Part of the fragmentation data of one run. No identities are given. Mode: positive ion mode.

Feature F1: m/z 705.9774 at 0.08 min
- Strong (25-100%): 644.0095; 705.9860
- Medium (5-25%): 382.0323; 602.0139; 622.0214; 645.0083
- Weak (0-5%): 238.8613; 377.9266; 512.8235; 517.9913

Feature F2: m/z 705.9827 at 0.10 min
- Strong (25-100%): 644.0081
- Medium (5-25%): 252.1268; 602.0201; 622.0444; 645.0145; 685.9705; 705.9875
- Weak (0-5%): 138.0540; 426.1647; 616.6300

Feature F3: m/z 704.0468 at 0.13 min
- Strong (25-100%): 644.0100
- Medium (5-25%): 602.0112; 603.0174; 645.0093
- Weak (0-5%): 304.8955; 318.1276; 342.9155; 460.7883; 646.0134; 685.9565

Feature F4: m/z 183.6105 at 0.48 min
- Strong (25-100%): 110.0710
- Medium (5-25%): 83.0606; 93.0447; 111.0737
- Weak (0-5%): 86.0970; 116.0702

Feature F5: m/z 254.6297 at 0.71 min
- Strong (25-100%): 110.0706
- Medium (5-25%): 84.0455; 86.0977; 93.0449; 111.0750; 143.1173; 178.1345; 181.1077; 195.1107; 227.1108

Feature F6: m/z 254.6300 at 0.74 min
- Strong (25-100%): 110.0710; 195.1118
- Medium (5-25%): 84.0436; 86.0965; 93.0466; 109.0795; 166.0602; 167.1149; 185.0982; 227.1138

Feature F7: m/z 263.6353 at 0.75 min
- Strong (25-100%): 110.0706
- Medium (5-25%): 84.0450; 93.0447; 111.0740; 143.1176; 209.1031; 227.1134
- Weak (0-5%): 136.0836; 178.1326; 244.1687

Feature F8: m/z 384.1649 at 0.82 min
- Strong (25-100%): 120.0800; 127.0859; 130.0501; 165.1015
- Medium (5-25%): 84.0437; 110.0720; 155.0821; 241.0828; 242.0782; 276.1346

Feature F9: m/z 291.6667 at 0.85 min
- Strong (25-100%): 129.1016; 215.1384; 240.1345
- Medium (5-25%): 84.0435; 84.0810; 129.0651; 130.1062; 195.1122; 222.1244; 241.1345

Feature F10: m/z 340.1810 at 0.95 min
- Strong (25-100%): 110.0713; 155.0923; 249.0980; 266.1247; 288.1107; 305.1366; 323.1465
- Medium (5-25%): 130.0496; 221.1045; 287.1244

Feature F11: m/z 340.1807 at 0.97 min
- Strong (25-100%): 110.0711; 155.0927; 249.0990; 266.1249; 288.1091; 305.1360; 323.1473
- Medium (5-25%): 221.1037; 244.1284; 287.1271

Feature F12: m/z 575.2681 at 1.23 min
- Strong (25-100%): 133.0602; 244.0928; 373.1346
- Medium (5-25%): 198.0878; 215.1396; 216.0976; 227.1024; 245.0946; 356.1100; 374.1383

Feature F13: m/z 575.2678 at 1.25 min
- Strong (25-100%): 133.0603; 244.0923; 373.1346
- Medium (5-25%): 129.0654; 197.1279; 215.1401; 216.0968; 227.1012; 356.1097; 428.2116

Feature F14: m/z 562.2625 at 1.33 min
- Strong (25-100%): 182.0454; 183.1494; 211.1445; 263.0709; 300.1935
- Medium (5-25%): 171.0770; 201.1237; 203.1388; 215.1034; 245.0788

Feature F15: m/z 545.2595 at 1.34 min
- Strong (25-100%): 187.0707; 230.1137
- Medium (5-25%): 86.0967; 185.0922; 203.0646; 213.0862; 215.1416; 229.1174; 272.1587; 300.1559

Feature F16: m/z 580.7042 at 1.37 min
- Strong (25-100%): 201.1239
- Medium (5-25%): 130.0498; 147.0768; 156.1041; 185.0563; 199.0693; 229.1188; 245.0754; 262.1017; 330.2036

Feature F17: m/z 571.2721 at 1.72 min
- Strong (25-100%): 187.1073; 268.0921
- Medium (5-25%): 185.0579; 188.1105; 240.0983; 258.1055; 286.1014; 339.1659; 428.2141; 571.2648

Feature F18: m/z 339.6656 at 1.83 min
- Strong (25-100%): 235.0818; 304.1048
- Medium (5-25%): 189.0759; 190.0602; 193.0700; 217.0703; 227.1029; 236.0852; 294.1222; 322.1159

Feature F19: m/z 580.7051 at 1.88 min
- Strong (25-100%): 130.0503; 147.0755; 201.1236; 228.0980; 256.0951; 262.1034
- Medium (5-25%): 185.0543; 199.0701; 229.1181; 245.0777

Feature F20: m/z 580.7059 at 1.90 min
- Strong (25-100%): 130.0499; 147.0753; 185.0551; 201.1236; 228.0994; 245.0765; 256.0945; 262.1058
- Medium (5-25%): 102.0522; 324.1893

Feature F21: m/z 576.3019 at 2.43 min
- Strong (25-100%): 217.1180; 235.1187; 266.1245; 314.1711; 363.1785
- Medium (5-25%): 110.0709; 155.0923; 315.1711; 419.7205; 500.2374

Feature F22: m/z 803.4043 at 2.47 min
- Strong (25-100%): 314.1715; 576.3025; 576.8040
- Medium (5-25%): 215.1398; 217.1177; 266.1254; 315.1732; 363.1795; 419.7215; 577.3043

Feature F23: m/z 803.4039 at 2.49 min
- Strong (25-100%): 215.1388; 314.1715; 576.3017; 576.8038
- Medium (5-25%): 217.1178; 266.1233; 315.1728; 363.1779; 419.7191; 577.3030

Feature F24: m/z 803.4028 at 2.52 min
- Strong (25-100%): 314.1710; 576.3027; 576.8043
- Medium (5-25%): 215.1383; 217.1184; 266.1250; 315.1739; 363.1783; 419.7200; 577.3067

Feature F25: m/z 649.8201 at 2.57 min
- Strong (25-100%): 217.1183; 314.1708
- Medium (5-25%): 235.1178; 285.1023; 315.1754; 363.1771; 388.1697; 413.1595; 493.2386; 649.8201

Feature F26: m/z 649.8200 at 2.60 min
- Strong (25-100%): 217.1182; 314.1713
- Medium (5-25%): 221.1031; 235.1191; 285.1019; 315.1738; 363.1785; 388.1701; 413.1603; 493.2388

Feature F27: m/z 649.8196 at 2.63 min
- Strong (25-100%): 217.1178; 314.1707
- Medium (5-25%): 235.1192; 285.1031; 315.1742; 363.1791; 388.1675; 413.1590; 459.2488; 493.2377

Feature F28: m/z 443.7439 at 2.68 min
- Strong (25-100%): 217.1179; 235.1195; 314.1712; 363.1779
- Medium (5-25%): 110.0709; 166.0610; 207.1240; 236.1215; 266.1256; 391.1730

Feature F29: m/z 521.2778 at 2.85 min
- Strong (25-100%): 129.1020; 201.1230; 229.1181; 245.1133; 259.0925
- Medium (5-25%): 102.0551; 197.1283; 231.0977; 241.0822; 443.2134

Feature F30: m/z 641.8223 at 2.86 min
- Strong (25-100%): 217.1188; 269.1075; 314.1704; 397.1692
- Medium (5-25%): 235.1189; 266.1253; 315.1756; 363.1792; 380.1716; 573.3120

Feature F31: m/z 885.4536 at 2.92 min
- Strong (25-100%): 215.1387; 272.1609; 385.2444
- Medium (5-25%): 216.1422; 386.2457; 670.3403; 671.3314
- Weak (0-5%): 273.1666; 324.1588; 653.3140

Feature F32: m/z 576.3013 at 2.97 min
- Strong (25-100%): 217.1210; 226.1176; 235.1187; 266.1250; 314.1703; 331.1602; 363.1779; 428.2152
- Medium (5-25%): 110.0713; 245.1281

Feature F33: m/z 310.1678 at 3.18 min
- Strong (25-100%): 120.0797; 129.1020; 130.0860; 147.1123; 217.1335; 244.1658
- Medium (5-25%): 84.0811; 226.1552; 245.1700; 300.1715

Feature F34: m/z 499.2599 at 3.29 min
- Strong (25-100%): 217.1182; 314.1715; 346.1521; 363.1785; 446.2156; 474.2096
- Medium (5-25%): 110.0708; 191.0810; 266.1244; 475.2137

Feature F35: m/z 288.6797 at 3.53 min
- Strong (25-100%): 110.0711; 178.1335; 223.1548
- Medium (5-25%): 111.0738; 116.0707; 179.1368; 206.1283; 224.1591; 251.1512
- Weak (0-5%): 95.0604

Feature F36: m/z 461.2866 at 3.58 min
- Strong (25-100%): 157.0963; 229.1542
- Medium (5-25%): 110.0712; 183.1487; 205.1012; 223.1550; 230.1576; 251.1501; 263.1389; 360.1933

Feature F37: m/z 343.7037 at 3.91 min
- Strong (25-100%): 112.0868; 169.1079; 186.1343; 197.1029; 214.1297; 229.1547
- Medium (5-25%): 127.0858; 154.0960; 155.0811; 217.1333

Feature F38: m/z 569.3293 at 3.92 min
- Strong (25-100%): 169.1331; 197.1282; 328.2234; 338.1353
- Medium (5-25%): 226.1197; 230.1130; 241.0799; 359.1921; 409.2074; 468.2436

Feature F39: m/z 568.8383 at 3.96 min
- Strong (25-100%): 226.1184; 230.1132; 468.2452
- Medium (5-25%): 129.1018; 133.0603; 198.1236; 213.0867; 231.1162; 339.2027; 469.2484

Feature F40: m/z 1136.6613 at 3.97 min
- Strong (25-100%): 1136.6609
- Medium (5-25%): 468.2455; 581.3300; 680.3976; 808.4916; 907.5574; 908.5635
- Weak (0-5%): 226.1189; 339.2037; 681.4018

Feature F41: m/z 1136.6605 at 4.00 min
- Strong (25-100%): 1136.6592
- Medium (5-25%): 468.2415; 581.3282; 680.4004; 730.3620; 808.4898; 907.5605; 908.5622; 909.4981
- Weak (0-5%): 731.3636

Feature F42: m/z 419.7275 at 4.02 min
- Strong (25-100%): 155.0809; 183.1490; 213.0870; 217.1334; 230.1132; 245.1289; 252.1350; 337.2241; 399.2021
- Medium (5-25%): 240.1709

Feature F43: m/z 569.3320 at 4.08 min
- Strong (25-100%): 226.1181; 230.1127; 231.0974; 339.2029; 359.1936; 468.2459
- Medium (5-25%): 186.1227; 243.1355; 262.1394; 284.1241

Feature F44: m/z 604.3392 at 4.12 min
- Strong (25-100%): 147.0758; 173.1284; 226.1192; 248.1249; 340.1614; 453.2453; 555.3137; 556.3163
- Medium (5-25%): 130.0496; 211.1435

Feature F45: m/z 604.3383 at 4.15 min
- Strong (25-100%): 147.0762; 164.0821; 183.1491; 211.1438; 226.1183; 248.1240; 277.1663; 340.1618; 453.2464; 555.3138

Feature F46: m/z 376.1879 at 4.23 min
- Strong (25-100%): 120.0802; 136.0750; 169.1336; 197.1285; 233.1290; 261.1231
- Medium (5-25%): 119.0493; 314.1871; 326.1707; 342.1816

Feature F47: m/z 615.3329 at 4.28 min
- Strong (25-100%): 136.0754; 183.1487; 217.1334; 235.1441; 244.1294; 245.1292; 337.2229; 341.1817; 359.1924; 365.2171

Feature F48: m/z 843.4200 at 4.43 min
- Strong (25-100%): 843.4193
- Weak (0-5%): 169.1333; 215.1381; 344.1840; 409.2098; 437.2030; 438.2071; 603.3488; 604.3465; 744.3553

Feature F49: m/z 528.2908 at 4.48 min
- Strong (25-100%): 155.0815; 186.1234; 284.1241; 369.2138; 397.2085
- Medium (5-25%): 141.1009; 169.0963; 219.1333; 285.1281; 496.2783

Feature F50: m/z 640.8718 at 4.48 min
- Strong (25-100%): 217.1333; 244.1285; 245.1277; 541.8039; 542.3073; 542.8080
- Medium (5-25%): 226.1174; 229.1541; 274.1889; 500.2819

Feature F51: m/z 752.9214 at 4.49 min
- Strong (25-100%): 215.1389; 226.1185; 340.1611; 453.2466
- Medium (5-25%): 216.1417; 316.1866; 425.2505; 635.3497; 638.3497; 653.3615

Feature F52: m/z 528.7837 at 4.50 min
- Strong (25-100%): 155.0810; 186.1232; 284.1244; 397.2086
- Medium (5-25%): 127.0865; 132.1015; 219.1338; 229.1548; 285.1275; 369.2138

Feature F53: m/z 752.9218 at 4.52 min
- Strong (25-100%): 215.1388; 226.1184; 340.1613; 453.2457
- Medium (5-25%): 216.1418; 316.1868; 425.2498; 635.3475; 638.3497; 653.3612

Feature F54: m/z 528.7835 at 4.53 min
- Strong (25-100%): 155.0811; 186.1232; 229.1548; 284.1243; 397.2090
- Medium (5-25%): 127.0862; 132.1013; 141.1011; 219.1329; 369.2125

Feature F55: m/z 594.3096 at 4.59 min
- Strong (25-100%): 136.0752; 155.0813; 183.1487; 212.1019; 217.1332; 252.1343; 317.1467; 337.2238; 365.2179; 481.2402

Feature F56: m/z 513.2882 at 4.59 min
- Strong (25-100%): 245.1149; 342.1813; 455.2654
- Medium (5-25%): 120.0802; 171.1489; 195.1125; 217.1332; 246.1185; 427.2706; 472.2917

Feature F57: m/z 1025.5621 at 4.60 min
- Strong (25-100%): 583.3234; 781.4586; 827.4275; 828.4302; 1025.5621
- Medium (5-25%): 455.2655; 584.3264; 653.4012; 782.4617; 829.4333

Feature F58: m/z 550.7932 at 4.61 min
- Strong (25-100%): 136.0751; 230.1132; 337.2235
- Medium (5-25%): 155.0809; 183.1493; 213.0865; 217.1338; 235.1439; 252.1340; 365.2189

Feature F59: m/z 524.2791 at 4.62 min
- Strong (25-100%): 171.1489; 245.1150; 342.1817; 425.2113; 455.2653
- Medium (5-25%): 120.0806; 217.1336; 358.2119; 427.2706; 472.2919

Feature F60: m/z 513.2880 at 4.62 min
- Strong (25-100%): 120.0802; 171.1489; 217.1331; 245.1157; 342.1813; 455.2654
- Medium (5-25%): 195.1122; 358.2125; 427.2706; 472.2922

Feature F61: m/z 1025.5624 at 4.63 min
- Strong (25-100%): 583.3236; 781.4584; 827.4272; 828.4306; 1025.5612
- Medium (5-25%): 455.2651; 584.3264; 653.4018; 782.4614; 829.4329

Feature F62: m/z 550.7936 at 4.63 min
- Strong (25-100%): 136.0751; 155.0809; 183.1488; 230.1133; 337.2234
- Medium (5-25%): 213.0865; 217.1336; 235.1440; 252.1341; 365.2181

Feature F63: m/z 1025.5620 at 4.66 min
- Strong (25-100%): 583.3234; 781.4588; 827.4276; 828.4297; 1025.5613
- Medium (5-25%): 455.2647; 584.3270; 653.4020; 782.4619; 829.4323

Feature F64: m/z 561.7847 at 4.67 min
- Strong (25-100%): 136.0756; 183.1482; 217.1332; 230.1133; 235.1438; 337.2227; 365.2180
- Medium (5-25%): 155.0814; 213.0866; 245.1292

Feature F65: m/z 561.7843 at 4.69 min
- Strong (25-100%): 136.0752; 217.1337; 230.1132; 235.1445; 337.2238; 365.2187
- Medium (5-25%): 155.0817; 183.1489; 245.1275; 252.1344

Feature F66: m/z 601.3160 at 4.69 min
- Strong (25-100%): 136.0746; 183.1490; 217.1334; 235.1437; 252.1347; 314.1373; 331.1602; 332.1446; 337.2244; 365.2179

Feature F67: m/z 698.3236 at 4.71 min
- Strong (25-100%): 217.0826; 229.1547
- Medium (5-25%): 167.0824; 183.1470; 189.0882; 212.1021; 230.1590; 288.1195; 440.2512; 534.2203

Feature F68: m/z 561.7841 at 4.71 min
- Strong (25-100%): 136.0751; 155.0818; 217.1329; 230.1131; 235.1440; 337.2240; 365.2195
- Medium (5-25%): 183.1490; 213.0871; 231.1172

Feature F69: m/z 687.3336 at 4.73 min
- Strong (25-100%): 229.1546
- Medium (5-25%): 167.0814; 212.1031; 213.1215; 217.0823; 230.1581; 309.1463; 440.2520; 534.2184; 647.3097

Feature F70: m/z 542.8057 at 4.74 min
- Strong (25-100%): 197.1280; 230.1126; 263.1378; 296.1967; 360.1918
- Medium (5-25%): 169.1330; 264.1429; 298.1767; 331.1612; 361.1929

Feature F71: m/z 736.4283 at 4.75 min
- Strong (25-100%): 213.1229; 245.1277
- Medium (5-25%): 197.1300; 214.1254; 217.1337; 229.1539; 313.1581; 326.1710; 360.1926; 410.2077

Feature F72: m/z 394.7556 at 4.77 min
- Strong (25-100%): 110.0704; 166.0597; 229.1550; 237.1350; 350.2162
- Medium (5-25%): 183.1483; 220.1060; 233.1385; 261.1313; 376.2007

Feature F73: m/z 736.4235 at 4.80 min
- Strong (25-100%): 213.1233; 213.1605; 217.1331; 245.1287; 360.1914; 523.2549
- Medium (5-25%): 136.0751; 185.1651; 263.1387; 361.1949

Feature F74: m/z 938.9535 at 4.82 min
- Strong (25-100%): 173.1285; 186.1232; 201.1234; 214.1201; 229.1527; 230.1119; 284.1229; 397.2081; 428.2134; 496.2790

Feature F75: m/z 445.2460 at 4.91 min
- Strong (25-100%): 136.0751; 155.0809; 217.1347; 229.1539; 235.1438; 245.1286; 286.1757; 383.2289
- Medium (5-25%): 127.0864; 399.2002

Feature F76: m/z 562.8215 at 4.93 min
- Strong (25-100%): 171.1487; 199.1077; 217.1339; 227.1027; 230.1149; 245.1280; 342.1810; 344.1817; 455.2657; 472.2923

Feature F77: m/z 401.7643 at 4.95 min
- Strong (25-100%): 110.0707; 166.0586; 178.1336; 183.1477; 223.1551; 229.1547; 234.1261; 251.1491; 364.2360; 376.1963

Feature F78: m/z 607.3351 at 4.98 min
- Strong (25-100%): 230.1134; 337.2238
- Medium (5-25%): 136.0744; 183.1492; 185.1652; 213.0868; 213.1594; 217.1333; 245.1273; 365.2180

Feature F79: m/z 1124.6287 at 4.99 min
- Strong (25-100%): 583.3234; 781.4586; 926.4948; 927.4977; 1124.6281
- Medium (5-25%): 344.1823; 455.2646; 584.3265; 782.4614; 928.5003

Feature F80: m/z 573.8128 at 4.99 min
- Strong (25-100%): 171.1493; 199.1081; 217.1332; 227.1026; 245.1266; 342.1812; 344.1820; 455.2658; 472.2925; 474.7438

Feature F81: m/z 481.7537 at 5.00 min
- Strong (25-100%): 120.0808; 217.1322; 227.1013; 245.1277
- Medium (5-25%): 121.0826; 199.1075; 223.1080; 228.1049; 326.1716; 471.2254

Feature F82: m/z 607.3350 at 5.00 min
- Strong (25-100%): 185.1633; 230.1145; 337.2251
- Medium (5-25%): 155.0804; 183.1491; 213.0879; 213.1598; 229.1546; 245.1280; 365.2185

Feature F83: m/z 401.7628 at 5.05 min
- Strong (25-100%): 166.0609; 183.1482; 221.1029; 223.1556; 229.1535; 234.1231; 249.0968; 251.1500; 364.2326; 376.2002

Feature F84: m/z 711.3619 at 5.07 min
- Strong (25-100%): 229.1534; 245.1138; 309.1588; 331.1626; 428.2147; 440.1973; 673.3397
- Medium (5-25%): 293.1272; 323.1721; 422.1907

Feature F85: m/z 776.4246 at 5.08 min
- Strong (25-100%): 245.1138; 583.3221
- Medium (5-25%): 197.1286; 230.1142; 244.1276; 296.1973; 584.3275; 707.4017; 725.4157; 726.4225

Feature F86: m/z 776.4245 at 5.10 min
- Strong (25-100%): 245.1137; 583.3254
- Medium (5-25%): 197.1277; 230.1133; 246.1183; 296.1969; 342.1826; 455.2648; 584.3291; 725.4186

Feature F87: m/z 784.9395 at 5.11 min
- Strong (25-100%): 230.1143; 245.1133; 583.3238
- Medium (5-25%): 197.1285; 246.1158; 296.1965; 331.1620; 626.3512; 707.4049; 725.4164

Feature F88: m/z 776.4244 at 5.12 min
- Strong (25-100%): 245.1133; 583.3244
- Medium (5-25%): 197.1284; 230.1136; 246.1181; 296.1964; 331.1620; 455.2643; 584.3256; 725.4166

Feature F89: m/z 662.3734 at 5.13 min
- Strong (25-100%): 245.1135
- Medium (5-25%): 199.1088; 246.1171; 296.1962; 298.1772; 342.1813; 397.2448; 455.2667; 496.3134; 583.3247

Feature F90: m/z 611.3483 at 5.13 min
- Strong (25-100%): 197.1294; 245.1137
- Medium (5-25%): 169.1336; 217.1332; 246.1175; 296.1976; 342.1805; 395.2644; 455.2655; 583.3266

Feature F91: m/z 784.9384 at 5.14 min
- Strong (25-100%): 230.1130; 245.1128; 583.3213
- Medium (5-25%): 197.1276; 229.1541; 246.1175; 296.1955; 331.1621; 725.4177; 726.4209

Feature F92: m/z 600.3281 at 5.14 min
- Strong (25-100%): 155.0829; 212.1035; 217.1330; 245.1252; 329.1797; 337.2226; 344.1840; 365.2197; 455.2665; 583.3234

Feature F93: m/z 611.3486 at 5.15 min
- Strong (25-100%): 197.1284; 245.1135; 296.1975
- Medium (5-25%): 169.1331; 217.1335; 246.1163; 342.1816; 395.2644; 455.2654; 583.3230

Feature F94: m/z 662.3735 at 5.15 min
- Strong (25-100%): 245.1138
- Medium (5-25%): 197.1283; 229.1558; 246.1201; 298.1758; 342.1813; 397.2448; 455.2654; 496.3126; 583.3262

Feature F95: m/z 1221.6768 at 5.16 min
- Strong (25-100%): 827.4293; 828.4316; 1221.6780
- Medium (5-25%): 455.2663; 583.3243; 584.3250; 781.4584; 977.5836; 978.5800; 1025.5538

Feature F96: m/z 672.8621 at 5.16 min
- Strong (25-100%): 244.1295; 245.1142; 298.1763; 397.2477
- Medium (5-25%): 199.1067; 217.1326; 229.1556; 230.1121; 342.1813; 583.3247

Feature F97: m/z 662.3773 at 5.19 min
- Strong (25-100%): 169.1331; 229.1550; 244.1283; 245.1147; 363.1782
- Medium (5-25%): 183.1491; 185.1649; 197.1264; 217.1344; 476.2648

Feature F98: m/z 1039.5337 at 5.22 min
- Strong (25-100%): 284.1235; 397.2104; 496.2723; 593.2891; 625.3187; 843.4466; 844.4483; 1037.5616
- Medium (5-25%): 226.1561; 712.3564

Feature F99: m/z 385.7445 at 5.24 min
- Strong (25-100%): 120.0797; 171.1488; 197.1289; 199.1436
- Medium (5-25%): 126.0533; 169.1327; 195.1110; 217.1349; 296.1984; 298.2135

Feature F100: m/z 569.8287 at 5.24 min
- Strong (25-100%): 171.1476; 185.1660; 199.1064; 217.1320; 245.1146; 342.1809; 358.2041; 455.2638; 472.2927; 555.3276

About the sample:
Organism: Staphylococcus aureus
MS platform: impact
Sample: strain: TCH1516; time: 4.0 h; method: positive polarity, MS2; medium: CA-MHB
Data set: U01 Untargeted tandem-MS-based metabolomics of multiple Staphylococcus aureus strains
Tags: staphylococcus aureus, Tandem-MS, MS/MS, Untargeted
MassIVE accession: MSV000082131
